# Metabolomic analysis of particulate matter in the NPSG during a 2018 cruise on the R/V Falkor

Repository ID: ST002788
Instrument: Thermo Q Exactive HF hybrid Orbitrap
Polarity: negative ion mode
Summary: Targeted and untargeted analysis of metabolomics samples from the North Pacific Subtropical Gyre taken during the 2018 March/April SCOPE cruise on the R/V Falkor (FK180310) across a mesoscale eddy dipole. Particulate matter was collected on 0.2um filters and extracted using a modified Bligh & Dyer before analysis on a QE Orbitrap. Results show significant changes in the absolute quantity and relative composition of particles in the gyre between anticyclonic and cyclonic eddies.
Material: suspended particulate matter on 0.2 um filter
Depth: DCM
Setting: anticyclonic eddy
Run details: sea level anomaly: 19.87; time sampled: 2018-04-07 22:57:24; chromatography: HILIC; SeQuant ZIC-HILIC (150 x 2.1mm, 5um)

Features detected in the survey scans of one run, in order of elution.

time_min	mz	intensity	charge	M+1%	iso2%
4.01	63.999	1.2e5	-	-	-
4.02	162.959	9.7e4	-	-	-
4.04	297.153	9.9e4	-	-	-
4.04	141.055	9.9e4	-	-	-
4.05	137.940	1.4e5	-	-	-
4.05	389.182	1.3e5	-	-	-
4.05	74.024	1.3e5	-	-	-
4.05	193.066	1.1e5	-	-	-
4.05	125.035	1.1e5	-	-	-
4.07	299.114	1.3e5	-	-	-
4.07	178.080	1.3e5	-	-	-
4.07	135.097	1.2e5	-	-	-
4.08	180.093	2.6e5	-	-	-
4.08	61.010	1.9e5	-	-	-
4.08	373.187	1.8e5	-	-	-
4.08	161.045	1.1e5	-	-	-
4.10	157.015	1.9e5	-	-	-
4.10	110.035	1.8e5	-	-	-
4.12	60.869	5.8e5	-	-	-
4.12	61.017	5.2e5	-	-	-
4.12	293.125	1.2e5	-	-	-
4.12	229.072	8.3e4	-	-	-
4.13	133.051	2.2e5	-	-	-
4.13	60.974	1.9e5	-	-	-
4.13	128.034	1.8e5	-	-	-
4.13	200.173	1.4e5	-	-	-
4.13	112.984	1.2e5	-	-	-
4.15	185.118	1.7e5	-	-	-
4.15	249.098	1.5e5	-	-	-
4.15	148.961	7.8e4	-	-	-
4.16	71.013	6.0e5	-	-	-
4.16	217.071	1.9e5	-	-	-
4.16	231.124	1.3e5	-	-	-
4.18	72.008	1.1e5	-	-	-
4.18	215.129	8.2e4	-	-	-
4.21	243.087	1.8e5	-	-	-
4.21	191.092	1.3e5	-	-	-
4.21	449.240	1.1e5	-	-	-
4.21	123.044	1.1e5	-	-	-
4.22	405.213	1.4e5	-	-	-
4.22	365.182	1.1e5	-	-	-
4.24	60.869	5.7e5	-	-	-
4.24	260.122	1.5e5	-	-	-
4.24	293.161	1.4e5	-	-	-
4.24	164.071	1.4e5	-	-	-
4.25	91.029	7.1e5	-	-	-
4.25	105.045	3.9e5	-	-	-
4.25	134.035	3.7e5	-	-	-
4.25	186.078	2.8e5	-	-	-
4.25	60.979	1.9e5	-	-	-
4.25	562.874	1.4e5	-	-	-
4.25	261.098	1.3e5	-	-	-
4.25	96.056	1.3e5	-	-	-
4.25	139.075	1.3e5	-	-	-
4.25	183.066	9.9e4	-	-	-
4.27	290.133	1.6e5	-	-	-
4.27	297.153	1.4e5	-	-	-
4.27	96.969	1.3e5	-	-	-
4.27	93.008	1.2e5	-	-	-
4.28	166.054	6.8e5	-	-	-
4.28	61.027	2.8e5	-	-	-
4.28	60.016	2.1e5	-	-	-
4.28	151.039	1.1e5	-	-	-
4.28	205.159	1.1e5	-	-	-
4.28	387.203	1.1e5	-	-	-
4.30	61.004	2.3e5	-	-	-
4.30	61.004	2.2e5	-	-	-
4.31	82.029	4.9e5	-	-	-
4.31	65.997	2.9e5	-	-	-
4.31	133.051	2.0e5	-	-	-
4.31	235.082	1.6e5	-	-	-
4.31	137.035	9.4e4	-	-	-
4.33	231.124	1.3e5	-	-	-
4.33	349.187	1.2e5	-	-	-
4.33	246.930	1.0e5	-	-	-
4.33	303.109	9.6e4	-	-	-
4.34	125.060	1.3e5	-	-	-
4.34	299.114	9.6e4	-	-	-
4.37	105.959	4.6e5	-	-	-
4.37	403.198	1.2e5	-	-	-
4.37	203.056	1.2e5	-	-	-
4.39	301.130	1.2e5	-	-	-
4.39	156.942	1.1e5	-	-	-
4.39	239.113	8.9e4	-	-	-
4.40	172.957	5.8e5	-	-	-
4.40	132.983	2.5e5	-	-	-
4.40	60.975	1.8e5	-	-	-
4.40	125.899	1.4e5	-	-	-
4.40	259.082	9.3e4	-	-	-
4.42	199.134	1.4e5	-	-	-
4.42	301.166	1.1e5	-	-	-
4.45	61.027	3.5e5	-	-	-
4.46	227.129	2.3e5	-	-	-
4.46	185.118	1.1e5	-	-	-
4.46	287.150	1.1e5	-	-	-
4.48	150.055	1.1e5	-	-	-
4.48	257.939	1.1e5	-	-	-
4.49	283.119	1.6e5	-	-	-
4.51	61.009	1.7e5	-	-	-
4.51	200.173	1.4e5	-	-	-
4.51	215.129	1.1e5	-	-	-
4.51	172.976	9.0e4	-	-	-
4.52	60.982	6.4e5	-	-	-
4.54	359.172	1.2e5	-	-	-
4.54	166.050	1.1e5	-	-	-
4.54	96.008	1.1e5	-	-	-
4.57	130.040	4.6e5	-	-	-
4.57	121.051	4.4e5	-	-	-
4.57	120.056	4.2e5	-	-	-
4.57	118.040	3.4e5	-	-	-
4.57	68.013	2.7e5	-	-	-
4.57	186.078	2.0e5	-	-	-
4.57	111.055	1.7e5	-	-	-
4.57	119.034	1.5e5	-	-	-
4.59	60.957	2.4e5	-	-	-
4.59	65.997	2.2e5	-	-	-
4.59	235.954	1.4e5	-	-	-
4.59	61.998	1.2e5	-	-	-
4.59	99.019	1.2e5	-	-	-
4.60	61.027	2.4e5	-	-	-
4.60	215.165	1.4e5	-	-	-
4.62	92.024	3.7e5	-	-	-
4.62	133.051	3.4e5	-	-	-
4.62	147.066	2.3e5	-	-	-
4.62	227.333	2.1e5	-	-	-
4.62	63.991	1.8e5	-	-	-
4.62	146.071	1.7e5	-	-	-
4.62	144.056	1.5e5	-	-	-
4.62	162.066	1.5e5	-	-	-
4.62	161.045	8.8e4	-	-	-
4.63	389.182	9.8e4	-	-	-
4.65	146.965	5.0e5	-	-	-
4.65	131.035	3.6e5	-	-	-
4.65	225.113	1.4e5	-	-	-
4.65	299.150	1.4e5	-	-	-
4.66	255.088	8.3e4	-	-	-
4.66	243.160	8.1e4	-	-	-
4.68	199.134	1.2e5	-	-	-
4.69	225.089	1.2e5	-	-	-
4.71	433.244	1.0e5	-	-	-
4.72	60.869	7.0e5	-	-	-
4.72	135.944	3.7e5	-	-	-
4.72	325.184	1.7e5	-	-	-
4.72	60.980	1.7e5	-	-	-
4.72	150.055	1.2e5	-	-	-
4.74	61.017	6.1e5	-	-	-
4.74	61.010	2.0e5	-	-	-
4.75	65.997	1.8e5	-	-	-
4.75	215.837	1.7e5	-	-	-
4.75	172.976	9.6e4	-	-	-
4.77	200.173	1.7e5	-	-	-
4.77	100.039	1.6e5	-	-	-
4.77	114.019	1.4e5	-	-	-
4.77	405.213	9.4e4	-	-	-
4.77	213.073	9.0e4	-	-	-
4.77	117.018	8.9e4	-	-	-
4.78	285.135	1.3e5	-	-	-
4.78	231.123	1.1e5	-	-	-
4.78	301.166	1.0e5	-	-	-
4.80	299.114	9.5e4	-	-	-
4.81	60.016	1.7e5	-	-	-
4.83	60.974	1.8e5	-	-	-
4.83	325.185	1.7e5	-	-	-
4.83	329.161	1.4e5	-	-	-
4.84	78.918	1.4e5	-	-	-
4.84	61.998	1.2e5	-	-	-
4.84	277.166	1.1e5	-	-	-
4.86	83.049	1.7e5	-	-	-
4.86	112.985	1.1e5	-	-	-
4.86	213.113	9.0e4	-	-	-
4.87	61.017	2.5e5	-	-	-
4.87	60.979	1.5e5	-	-	-
4.87	165.018	1.3e5	-	-	-
4.89	393.213	9.2e4	-	-	-
4.90	125.060	9.7e4	-	-	-
4.90	183.102	9.5e4	-	-	-
4.92	60.869	6.3e5	-	-	-
4.92	92.024	5.4e5	-	-	-
4.92	105.045	3.7e5	-	-	-
4.92	111.055	2.4e5	-	-	-
4.92	110.035	1.7e5	-	-	-
4.92	111.019	1.3e5	-	-	-
4.92	290.133	1.1e5	-	-	-
4.93	349.187	1.2e5	-	-	-
4.95	336.328	1.5e5	-	-	-
4.95	363.166	1.3e5	-	-	-
4.95	124.998	1.1e5	-	-	-
4.96	153.091	1.1e5	-	-	-
4.96	96.008	9.9e4	-	-	-
4.98	130.040	3.5e5	-	-	-
4.98	133.051	3.1e5	-	-	-
4.98	186.078	2.0e5	-	-	-
4.98	227.331	2.0e5	-	-	-
4.98	107.024	1.5e5	-	-	-
4.99	235.082	1.4e5	-	-	-
5.01	123.044	1.1e5	-	-	-
5.01	125.899	8.1e4	-	-	-
5.03	133.984	1.1e5	-	-	-
5.03	93.008	1.1e5	-	-	-
5.03	114.019	9.4e4	-	-	-
